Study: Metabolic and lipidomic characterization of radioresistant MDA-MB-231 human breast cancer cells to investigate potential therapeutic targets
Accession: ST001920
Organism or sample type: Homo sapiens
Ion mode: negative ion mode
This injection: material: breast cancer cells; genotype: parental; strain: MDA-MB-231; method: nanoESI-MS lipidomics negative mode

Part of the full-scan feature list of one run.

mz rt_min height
575.1 1.02 2.3e3
1067.0 1.02 2.0e3
538.2 1.02 5.2e3
536.6 1.02 5.2e3
567.1 1.02 4.4e3
560.2 1.02 4.2e3
1038.8 1.02 2.2e3
873.6 1.02 1.9e3
606.9 1.02 4.3e3
747.3 1.02 3.8e3
615.2 1.02 3.6e3
864.6 1.02 3.2e3
719.6 1.02 3.0e3
507.1 1.02 2.2e3
641.4 1.02 2.2e3
821.5 1.02 2.0e3
1040.6 1.02 2.2e3
835.6 1.03 4.3e3
556.7 1.03 3.2e3
579.1 1.03 3.1e3
766.6 1.03 2.4e3
1065.7 1.03 2.2e3
596.2 1.03 4.8e3
578.3 1.03 4.7e3
576.2 1.03 3.1e3
719.7 1.03 2.9e3
615.0 1.03 2.5e3
569.0 1.03 2.4e3
576.5 1.03 2.4e3
592.2 1.03 4.4e3
607.9 1.03 4.2e3
811.6 1.03 2.3e3
751.5 1.03 2.1e3
1068.3 1.03 1.9e3
614.1 1.03 3.0e3
618.2 1.03 2.9e3
614.6 1.03 2.7e3
762.3 1.03 2.7e3
1038.4 1.03 2.3e3
623.3 1.03 2.2e3
511.1 1.03 4.9e3
818.5 1.03 3.3e3
630.8 1.03 2.7e3
758.9 1.03 2.3e3
600.4 1.03 2.2e3
883.8 1.03 2.1e3
805.4 1.04 3.0e3
757.7 1.04 2.8e3
889.6 1.04 2.5e3
639.9 1.04 2.4e3
889.8 1.04 2.4e3
1064.9 1.04 2.0e3
578.3 1.04 4.7e3
790.5 1.04 3.5e3
809.8 1.04 3.3e3
591.3 1.04 3.2e3
809.6 1.04 3.0e3
581.3 1.04 2.4e3
836.8 1.04 2.4e3
776.4 1.04 2.1e3
832.5 1.04 2.4e3
862.7 1.04 2.0e3
567.1 1.04 3.7e3
748.3 1.04 2.8e3
508.6 1.04 2.8e3
761.8 1.04 2.6e3
552.4 1.04 2.2e3
619.0 1.04 2.1e3
539.0 1.05 5.2e3
784.0 1.05 3.2e3
785.0 1.05 3.0e3
533.3 1.05 2.5e3
601.1 1.05 2.0e3
582.3 1.05 4.4e3
861.6 1.05 4.1e3
834.5 1.05 3.3e3
551.2 1.05 3.2e3
774.5 1.05 3.1e3
833.4 1.05 2.7e3
616.7 1.05 2.7e3
569.2 1.05 2.6e3
805.0 1.05 1.9e3
532.7 1.05 1.9e3
776.6 1.05 2.4e3
533.9 1.05 2.4e3
533.0 1.05 2.3e3
1063.6 1.05 2.0e3
595.2 1.05 4.9e3
606.0 1.05 3.0e3
549.0 1.05 2.3e3
883.5 1.05 2.2e3
1064.3 1.05 2.2e3
814.6 1.05 2.1e3
745.5 1.05 1.9e3
886.6 1.05 4.4e3
576.1 1.05 3.6e3
806.8 1.05 3.1e3
552.2 1.05 2.8e3
722.6 1.05 2.5e3
1064.7 1.05 2.3e3
812.3 1.05 2.2e3
810.8 1.05 2.0e3
612.7 1.06 4.8e3
590.5 1.06 2.9e3
510.3 1.06 2.8e3
1066.7 1.06 2.5e3
581.2 1.06 2.5e3
553.2 1.06 2.0e3
534.4 1.06 4.2e3
608.0 1.06 4.8e3
806.6 1.06 3.0e3
626.2 1.06 2.5e3
647.1 1.06 2.0e3
577.3 1.06 2.9e3
785.3 1.06 5.0e3
633.0 1.06 3.2e3
889.6 1.06 2.9e3
632.0 1.06 2.7e3
832.8 1.06 2.2e3
575.5 1.06 1.9e3
616.2 1.07 5.2e3
818.4 1.07 4.1e3
808.8 1.07 3.8e3
805.5 1.07 3.4e3
618.1 1.07 3.0e3
598.1 1.07 2.8e3
510.1 1.07 2.8e3
633.2 1.07 2.4e3
642.2 1.07 2.2e3
1066.0 1.07 2.1e3
594.8 1.07 3.3e3
600.1 1.07 3.0e3
774.5 1.07 3.0e3
773.6 1.07 2.2e3
757.9 1.07 4.1e3
599.5 1.07 2.7e3
1039.2 1.07 1.9e3
593.7 1.07 5.0e3
591.1 1.07 2.7e3
599.1 1.07 2.2e3
746.6 1.07 2.1e3
1039.8 1.07 1.9e3
810.9 1.07 1.9e3
763.2 1.07 1.9e3
595.8 1.08 2.9e3
1063.8 1.08 2.5e3
602.2 1.08 2.3e3
812.5 1.08 2.2e3
621.5 1.08 2.1e3
1087.1 1.08 2.0e3
636.1 1.08 1.9e3
613.8 1.08 3.0e3
539.8 1.08 2.0e3
773.7 1.08 1.9e3
748.6 1.08 4.3e3
719.6 1.08 2.1e3
588.1 1.08 4.6e3
600.0 1.08 2.8e3
791.6 1.08 2.7e3
623.0 1.08 2.2e3
507.1 1.08 2.2e3
747.6 1.08 5.2e3
1064.5 1.08 2.5e3
1060.5 1.08 2.1e3
758.3 1.09 4.2e3
559.7 1.09 3.8e3
589.6 1.09 3.4e3
550.2 1.09 3.3e3
775.6 1.09 2.7e3
638.1 1.09 2.5e3
629.9 1.09 2.5e3
1066.6 1.09 2.4e3
750.7 1.09 2.3e3
540.5 1.09 1.9e3
606.9 1.09 4.5e3
590.1 1.09 4.5e3
557.0 1.09 4.4e3
718.6 1.09 4.0e3
568.4 1.09 3.9e3
836.7 1.09 3.3e3
864.7 1.09 2.9e3
550.4 1.09 2.9e3
630.9 1.09 2.6e3
640.9 1.09 2.1e3
565.7 1.09 5.2e3
790.4 1.09 3.6e3
809.7 1.09 3.5e3
624.3 1.09 2.8e3
606.4 1.09 2.6e3
615.2 1.09 2.5e3
819.6 1.09 2.5e3
621.9 1.09 2.3e3
534.4 1.09 3.9e3
589.9 1.09 3.4e3
632.6 1.09 2.7e3
883.6 1.09 2.4e3
619.2 1.09 2.1e3
635.0 1.09 2.0e3
1068.7 1.09 1.9e3
578.0 1.09 4.5e3
